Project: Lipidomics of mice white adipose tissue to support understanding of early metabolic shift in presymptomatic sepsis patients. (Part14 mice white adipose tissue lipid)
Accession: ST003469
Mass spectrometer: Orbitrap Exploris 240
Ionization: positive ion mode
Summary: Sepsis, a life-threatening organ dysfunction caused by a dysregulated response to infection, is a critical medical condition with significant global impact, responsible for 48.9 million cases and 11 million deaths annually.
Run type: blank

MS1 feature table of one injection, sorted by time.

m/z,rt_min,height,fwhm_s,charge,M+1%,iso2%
734.529,19.73,8.1e4,10,-,-,-
305.157,19.73,6.2e4,11,-,-,-
740.883,19.73,6.1e4,5,-,-,-
673.414,19.73,5.4e4,11,-,-,-
769.563,19.73,5.4e4,8,-,-,-
736.040,19.73,5.3e4,6,-,-,-
701.527,19.74,1.4e5,76,-,-,-
681.846,19.74,1.1e5,51,-,-,-
834.615,19.74,5.6e4,11,-,-,-
830.610,19.76,9.4e4,5,-,-,-
701.860,19.76,8.3e4,19,-,-,-
840.625,19.76,7.9e4,91,-,-,-
796.583,19.77,8.0e4,17,-,-,-
425.364,19.77,5.2e4,13,-,-,-
719.289,19.77,4.8e4,7,-,-,-
832.608,19.78,9.4e4,9,-,-,-
953.041,19.78,8.0e4,9,-,-,-
894.999,19.78,7.9e4,20,-,-,-
601.472,19.78,5.6e4,38,-,-,-
298.347,19.78,5.4e4,5,-,-,-
789.078,19.78,5.3e4,3,-,-,-
665.461,19.78,5.2e4,16,-,-,-
744.259,19.78,5.0e4,3,-,-,-
972.390,19.79,7.1e4,16,-,-,-
914.678,19.79,7.1e4,13,-,-,-
794.582,19.79,6.7e4,8,-,-,-
953.375,19.79,6.3e4,10,-,-,-
687.506,19.80,1.1e5,10,-,-,-
749.548,19.80,8.7e4,56,-,-,-
1043.773,19.80,6.6e4,26,-,-,-
363.311,19.80,6.3e4,65,-,-,-
285.154,19.80,5.4e4,13,-,-,-
1101.816,19.80,5.4e4,14,-,-,-
673.494,19.80,5.3e4,5,-,-,-
895.334,19.81,7.8e4,14,-,-,-
615.454,19.81,5.9e4,13,-,-,-
369.429,19.81,5.7e4,7,-,-,-
565.762,19.81,5.2e4,6,-,-,-
484.348,19.81,5.2e4,7,-,-,-
789.483,19.81,4.9e4,9,-,-,-
838.614,19.82,8.2e4,9,-,-,-
762.561,19.82,8.0e4,31,-,-,-
691.507,19.82,7.8e4,5,-,-,-
714.527,19.82,6.5e4,5,-,-,-
803.920,19.82,5.3e4,5,-,-,-
262.050,19.82,4.9e4,7,-,-,-
993.742,19.83,6.5e4,40,-,-,-
920.558,19.83,6.4e4,30,-,-,-
565.855,19.83,5.6e4,9,-,-,-
1188.378,19.83,5.5e4,5,-,-,-
1091.744,19.83,5.5e4,26,-,-,-
365.106,19.83,4.8e4,12,-,-,-
559.424,19.83,4.7e4,9,-,-,-
726.532,19.84,9.2e4,5,-,-,-
835.618,19.84,9.2e4,27,-,-,-
779.579,19.84,7.7e4,11,-,-,-
864.633,19.84,7.3e4,17,-,-,-
1076.764,19.84,6.6e4,19,-,-,-
784.574,19.84,6.3e4,9,-,-,-
757.648,19.84,5.7e4,34,-,-,-
875.986,19.85,9.1e4,24,-,-,-
848.628,19.85,7.6e4,32,-,-,-
543.842,19.85,7.1e4,66,-,-,-
777.235,19.85,6.8e4,4,-,-,-
571.429,19.85,5.7e4,5,-,-,-
541.451,19.87,6.1e4,3,-,-,-
812.597,19.88,8.0e4,5,-,-,-
553.408,19.88,6.2e4,14,-,-,-
469.296,19.88,6.0e4,31,-,-,-
1063.784,19.88,5.5e4,34,-,-,-
743.546,19.89,9.1e4,9,-,-,-
1040.632,19.89,8.0e4,203,-,-,-
875.319,19.89,6.2e4,11,-,-,-
675.508,19.89,5.6e4,7,-,-,-
705.519,19.89,5.5e4,11,-,-,-
794.583,19.90,8.4e4,5,-,-,-
855.971,19.90,6.6e4,36,-,-,-
477.302,19.90,6.3e4,18,-,-,-
551.345,19.90,5.9e4,34,-,-,-
568.348,19.90,5.1e4,19,-,-,-
815.596,19.91,6.3e4,5,-,-,-
856.637,19.92,9.0e4,24,-,-,-
604.791,19.92,8.1e4,73,-,-,-
402.358,19.92,5.6e4,37,-,-,-
675.759,19.92,4.8e4,3,-,-,-
775.689,19.93,6.8e4,28,-,-,-
285.928,19.93,6.0e4,45,-,-,-
639.659,19.93,5.4e4,76,-,-,-
795.582,19.93,5.2e4,6,-,-,-
379.917,19.93,5.2e4,6,-,-,-
770.564,19.93,4.8e4,10,-,-,-
784.576,19.94,6.0e4,3,-,-,-
587.868,19.94,5.9e4,4,-,-,-
799.590,19.94,5.4e4,5,-,-,-
728.535,19.95,9.2e4,6,-,-,-
1080.795,19.95,6.6e4,9,-,-,-
601.473,19.95,4.8e4,5,-,-,-
909.556,19.96,7.5e4,72,-,-,-
796.583,19.96,7.1e4,3,-,-,-
832.608,19.97,1.1e5,10,-,-,-
847.618,19.97,9.2e4,32,-,-,-
772.569,19.97,8.9e4,16,-,-,-
311.930,19.97,7.3e4,181,-,-,-
604.456,19.97,7.0e4,33,-,-,-
792.575,19.97,5.6e4,10,-,-,-
717.522,19.97,5.1e4,9,-,-,-
631.894,19.97,5.1e4,7,-,-,-
760.549,19.99,8.0e4,16,-,-,-
914.014,19.99,7.9e4,5,-,-,-
492.405,19.99,7.3e4,19,-,-,-
780.572,19.99,7.0e4,16,-,-,-
801.586,19.99,6.7e4,15,-,-,-
573.359,19.99,5.7e4,27,-,-,-
1072.793,19.99,5.7e4,7,-,-,-
559.425,19.99,5.6e4,18,-,-,-
825.604,19.99,5.6e4,18,-,-,-
745.456,19.99,4.8e4,20,-,-,-
817.943,20.00,7.8e4,31,-,-,-
879.642,20.00,7.3e4,7,-,-,-
491.308,20.00,7.1e4,27,-,-,-
1129.834,20.00,6.8e4,5,-,-,-
876.638,20.01,8.2e4,11,-,-,-
585.443,20.01,7.2e4,51,-,-,-
789.482,20.01,6.6e4,13,-,-,-
483.409,20.02,9.3e4,266,-,-,-
513.843,20.02,8.4e4,4,-,-,-
521.830,20.02,6.1e4,52,-,-,-
628.464,20.02,6.1e4,18,-,-,-
658.477,20.02,5.8e4,10,-,-,-
665.461,20.02,4.9e4,5,-,-,-
788.681,20.02,4.8e4,13,-,-,-
818.593,20.03,1.2e5,16,-,-,-
844.619,20.03,8.0e4,8,-,-,-
834.616,20.03,7.8e4,26,-,-,-
557.446,20.03,6.8e4,110,-,-,-
933.694,20.03,6.6e4,35,-,-,-
757.648,20.03,5.5e4,24,-,-,-
862.621,20.03,4.7e4,7,-,-,-
556.860,20.04,5.2e4,7,-,-,-
573.441,20.04,4.8e4,7,-,-,-
666.687,20.04,4.7e4,7,-,-,-
799.589,20.05,6.7e4,9,-,-,-
779.575,20.05,6.5e4,6,-,-,-
956.708,20.05,6.2e4,32,-,-,-
1188.377,20.05,5.7e4,6,-,-,-
690.269,20.05,4.9e4,4,-,-,-
735.538,20.06,7.6e4,7,-,-,-
723.582,20.06,5.3e4,17,-,-,-
797.929,20.07,9.3e4,151,-,-,-
329.005,20.07,9.0e4,200,-,-,-
740.883,20.07,7.4e4,16,-,-,-
1071.792,20.07,7.2e4,32,-,-,-
895.663,20.07,6.6e4,10,-,-,-
965.714,20.07,6.3e4,23,-,-,-
812.596,20.07,6.1e4,5,-,-,-
964.584,20.07,5.9e4,5,-,-,-
617.385,20.07,5.5e4,5,-,-,-
788.578,20.08,8.1e4,18,-,-,-
757.557,20.10,6.5e4,16,-,-,-
674.504,20.10,6.3e4,19,-,-,-
833.606,20.10,5.7e4,8,-,-,-
1159.357,20.10,5.2e4,14,2,92,-
607.960,20.10,5.0e4,9,-,-,-
571.430,20.10,5.0e4,12,-,-,-
765.226,20.10,4.8e4,5,-,-,-
1101.315,20.11,8.9e4,90,-,-,-
934.028,20.11,6.7e4,5,-,-,-
663.166,20.11,6.4e4,18,-,-,-
541.451,20.11,5.7e4,10,-,-,-
981.597,20.12,6.5e4,54,-,-,-
733.800,20.12,5.9e4,5,-,-,-
800.716,20.12,5.7e4,9,-,-,-
703.508,20.12,5.4e4,3,-,-,-
205.086,20.12,4.8e4,10,-,-,-
759.568,20.13,1.4e5,20,-,-,-
806.593,20.13,6.7e4,20,-,-,-
557.348,20.13,6.0e4,28,-,-,-
535.335,20.13,5.9e4,15,-,-,-
819.597,20.13,5.5e4,10,-,-,-
251.185,20.13,5.4e4,7,-,-,-
549.918,20.13,4.9e4,8,-,-,-
615.454,20.14,6.1e4,34,-,-,-
573.360,20.14,5.7e4,11,-,-,-
496.385,20.14,5.0e4,7,-,-,-
914.347,20.15,7.5e4,53,-,-,-
710.520,20.15,7.3e4,14,-,-,-
623.804,20.15,7.2e4,8,-,-,-
734.528,20.15,5.8e4,12,-,-,-
466.374,20.15,5.7e4,5,-,-,-
410.856,20.15,5.3e4,18,-,-,-
1021.702,20.15,5.1e4,14,-,-,-
726.531,20.16,8.7e4,9,-,-,-
861.633,20.16,6.0e4,7,-,-,-
796.583,20.16,6.0e4,15,-,-,-
700.521,20.16,5.0e4,7,-,-,-
985.730,20.17,1.0e5,90,-,-,-
755.554,20.17,9.2e4,6,-,-,-
767.563,20.17,6.0e4,7,-,-,-
1130.335,20.17,5.5e4,10,-,-,-
675.758,20.17,4.8e4,10,-,-,-
786.576,20.18,7.8e4,26,-,-,-
1041.634,20.18,6.1e4,43,-,-,-
920.558,20.18,5.6e4,3,-,-,-
573.441,20.18,5.2e4,19,-,-,-
722.582,20.19,1.8e5,276,-,-,-
777.576,20.19,1.2e5,81,-,-,-
380.337,20.19,7.6e4,42,-,-,-
820.602,20.19,6.9e4,5,-,-,-
439.382,20.19,6.6e4,60,-,-,-
369.429,20.19,5.9e4,36,-,-,-
1034.823,20.19,5.7e4,8,-,-,-
1068.647,20.19,5.3e4,12,-,-,-
665.460,20.19,5.1e4,11,-,-,-
520.436,20.19,4.7e4,21,-,-,-
430.389,20.19,4.7e4,12,-,-,-
1020.698,20.20,9.6e4,226,-,-,-
818.276,20.20,7.3e4,47,-,-,-
603.453,20.20,7.2e4,15,-,-,-
672.491,20.20,7.0e4,115,-,-,-
453.343,20.20,6.9e4,60,-,-,-
952.702,20.20,6.9e4,6,-,-,-
1063.785,20.20,6.6e4,7,-,-,-
732.447,20.20,6.4e4,23,-,-,-
695.521,20.20,6.3e4,9,-,-,-
321.263,20.20,6.0e4,16,-,-,-
363.944,20.20,5.9e4,48,-,-,-
1129.831,20.20,5.3e4,5,1,93,-
245.100,20.22,1.4e5,261,-,-,-
1048.803,20.22,6.6e4,29,-,-,-
862.622,20.22,5.9e4,9,-,-,-
611.185,20.22,5.4e4,26,-,-,-
1159.857,20.22,5.1e4,9,-,-,-
377.326,20.23,7.7e4,190,-,-,-
714.527,20.23,5.7e4,10,-,-,-
652.411,20.23,5.6e4,35,-,-,-
793.582,20.23,5.2e4,5,-,-,-
833.508,20.23,4.9e4,9,-,-,-
985.231,20.24,9.9e4,41,-,-,-
753.560,20.24,8.8e4,25,-,-,-
830.610,20.24,7.4e4,10,-,-,-
895.335,20.24,6.6e4,23,-,-,-
718.530,20.24,6.4e4,7,-,-,-
801.586,20.25,6.0e4,12,-,-,-
788.577,20.25,5.8e4,4,-,-,-
780.572,20.25,5.6e4,5,-,-,-
875.985,20.26,8.4e4,9,-,-,-
403.353,20.26,7.0e4,33,-,-,-
991.734,20.26,6.3e4,38,-,-,-
446.888,20.26,5.1e4,5,-,-,-
832.505,20.27,1.0e5,61,-,-,-
631.393,20.27,6.1e4,5,-,-,-
833.607,20.27,6.0e4,8,-,-,-
251.000,20.27,5.3e4,13,-,-,-
782.581,20.28,1.1e5,14,-,-,-
914.678,20.28,7.2e4,26,-,-,-
673.494,20.28,7.1e4,9,-,-,-
492.405,20.28,6.3e4,15,-,-,-
342.191,20.28,5.4e4,31,-,-,-
1072.794,20.28,5.3e4,6,-,-,-
256.300,20.28,5.2e4,20,-,-,-
500.379,20.28,5.0e4,26,-,-,-
551.345,20.29,6.3e4,13,-,-,-
993.741,20.29,6.2e4,10,-,-,-
906.670,20.29,5.9e4,12,-,-,-
237.083,20.29,4.9e4,22,-,-,-
735.538,20.30,7.4e4,10,-,-,-
585.443,20.30,6.3e4,22,-,-,-
469.296,20.30,5.6e4,7,-,-,-
920.558,20.30,5.5e4,15,-,-,-
895.663,20.30,5.4e4,10,-,-,-
617.385,20.30,5.3e4,9,-,-,-
798.595,20.31,1.1e5,12,-,-,-
300.202,20.32,5.3e4,3,-,-,-
496.384,20.32,5.0e4,20,-,-,-
1011.674,20.32,4.7e4,3,-,-,-
728.535,20.34,7.8e4,18,-,-,-
777.235,20.34,7.7e4,26,-,-,-
719.535,20.34,7.1e4,14,-,-,-
775.564,20.34,7.0e4,22,-,-,-
894.663,20.34,6.4e4,17,-,-,-
956.709,20.34,6.1e4,11,-,-,-
553.408,20.34,5.5e4,10,-,-,-
1091.743,20.34,5.5e4,3,-,-,-
792.577,20.34,5.5e4,4,-,-,-
643.151,20.35,9.2e4,7,-,-,-
875.986,20.35,8.8e4,15,-,-,-
769.896,20.35,6.3e4,7,-,-,-
796.086,20.35,6.1e4,11,-,-,-
585.109,20.35,5.7e4,5,-,-,-
499.815,20.35,5.5e4,6,-,-,-
291.253,20.35,5.0e4,6,-,-,-
953.376,20.35,4.9e4,17,-,-,-
279.159,20.36,7.0e4,193,-,-,-
571.429,20.36,6.9e4,14,-,-,-
856.970,20.36,5.4e4,11,-,-,-
609.881,20.36,5.2e4,16,-,-,-
808.593,20.37,6.8e4,16,-,-,-
767.064,20.37,6.7e4,8,-,-,-
491.309,20.37,6.2e4,26,-,-,-
738.043,20.37,6.0e4,6,-,-,-
238.099,20.37,5.8e4,24,-,-,-
800.587,20.37,5.2e4,7,-,-,-
515.891,20.37,4.8e4,7,-,-,-
702.537,20.38,9.8e4,219,-,-,-
587.868,20.38,6.0e4,16,-,-,-
505.863,20.38,5.2e4,10,-,-,-
746.560,20.39,7.3e4,54,-,-,-
835.618,20.39,7.1e4,10,-,-,-
513.322,20.39,6.7e4,28,-,-,-
934.028,20.39,6.3e4,18,-,-,-
865.528,20.39,6.0e4,51,-,-,-
607.959,20.39,6.0e4,7,-,-,-
742.674,20.39,5.8e4,16,-,-,-
972.720,20.39,5.3e4,17,-,-,-
298.347,20.39,4.8e4,14,-,-,-
895.000,20.40,8.8e4,30,-,-,-
869.647,20.40,8.4e4,32,-,-,-
927.689,20.40,7.6e4,34,-,-,-
691.506,20.40,7.2e4,16,-,-,-
799.588,20.40,7.0e4,6,-,-,-
818.100,20.40,5.9e4,7,-,-,-
1100.813,20.40,5.5e4,19,-,-,-
1021.702,20.40,5.5e4,7,-,-,-
305.157,20.40,5.0e4,7,-,-,-
474.380,20.40,4.7e4,12,-,-,-
406.389,20.40,4.7e4,12,-,-,-
229.109,20.41,8.8e4,149,-,-,-
796.583,20.41,8.4e4,7,-,-,-
748.051,20.41,7.4e4,11,-,-,-
1014.751,20.41,6.5e4,12,-,-,-
628.464,20.41,6.5e4,52,-,-,-
529.414,20.41,6.0e4,16,-,-,-
888.651,20.41,5.9e4,7,-,-,-
734.050,20.41,5.3e4,10,-,-,-
819.595,20.41,5.1e4,8,-,-,-
1188.378,20.42,6.1e4,10,-,-,-
413.885,20.42,4.8e4,7,-,-,-
663.166,20.43,5.9e4,23,-,-,-
726.532,20.43,5.5e4,6,-,-,-
674.505,20.43,5.4e4,13,-,-,-
521.829,20.43,5.0e4,12,-,-,-
723.582,20.45,6.8e4,52,-,-,-
718.531,20.45,5.5e4,4,-,-,-
1072.792,20.45,5.4e4,5,-,-,-
836.623,20.46,8.6e4,72,-,-,-
578.437,20.46,8.2e4,62,-,-,-
767.562,20.46,6.8e4,17,-,-,-
492.405,20.46,5.7e4,36,-,-,-
812.596,20.46,5.6e4,9,-,-,-
796.745,20.46,5.6e4,6,-,-,-
379.917,20.46,5.2e4,31,-,-,-
983.715,20.47,9.1e4,18,-,-,-
794.582,20.47,8.7e4,7,-,-,-
862.623,20.47,6.8e4,14,-,-,-
953.581,20.47,5.9e4,26,-,-,-
568.348,20.47,5.4e4,21,-,-,-
262.050,20.47,5.2e4,5,-,-,-
1159.356,20.47,5.0e4,10,2,93,-
666.688,20.47,5.0e4,26,-,-,-
763.563,20.47,4.9e4,8,-,-,-
719.034,20.48,6.3e4,5,-,-,-
541.450,20.48,5.9e4,40,-,-,-
1101.816,20.48,5.7e4,11,-,-,-
875.318,20.48,5.3e4,14,-,-,-
601.374,20.48,5.3e4,7,-,-,-
1041.634,20.48,5.0e4,8,-,-,-
855.972,20.48,5.0e4,4,-,-,-
342.191,20.49,4.9e4,32,-,-,-
779.248,20.50,1.4e5,24,-,-,-
753.559,20.50,9.8e4,21,-,-,-
793.579,20.50,7.7e4,11,-,-,-
540.411,20.50,7.2e4,233,-,-,-
820.602,20.50,6.7e4,7,-,-,-
659.481,20.51,9.1e4,64,-,-,-
413.266,20.51,6.6e4,64,-,-,-
656.494,20.51,6.4e4,56,-,-,-
553.408,20.51,5.8e4,13,-,-,-
658.477,20.51,4.7e4,11,-,-,-
876.638,20.52,8.1e4,5,-,-,-
440.268,20.52,5.5e4,4,-,-,-
542.390,20.52,5.5e4,14,-,-,-
704.780,20.52,5.4e4,4,-,-,-
218.920,20.53,1.1e5,120,-,-,-
821.606,20.53,7.6e4,3,-,-,-
743.044,20.53,6.6e4,6,-,-,-
848.629,20.53,6.5e4,9,-,-,-
1076.763,20.53,5.6e4,29,-,-,-
786.576,20.53,5.5e4,11,-,-,-
670.242,20.53,5.5e4,14,-,-,-
643.820,20.53,5.4e4,12,-,-,-
259.916,20.53,5.2e4,9,-,-,-
799.587,20.53,5.1e4,5,-,-,-
632.228,20.53,4.8e4,3,-,-,-
864.636,20.54,7.3e4,4,1,79,-
1043.773,20.54,6.7e4,14,-,-,-
298.347,20.54,5.4e4,33,-,-,-
484.348,20.54,4.9e4,9,-,-,-
300.202,20.54,4.7e4,11,-,-,-
761.555,20.56,7.4e4,5,-,-,-
565.855,20.56,6.3e4,31,-,-,-
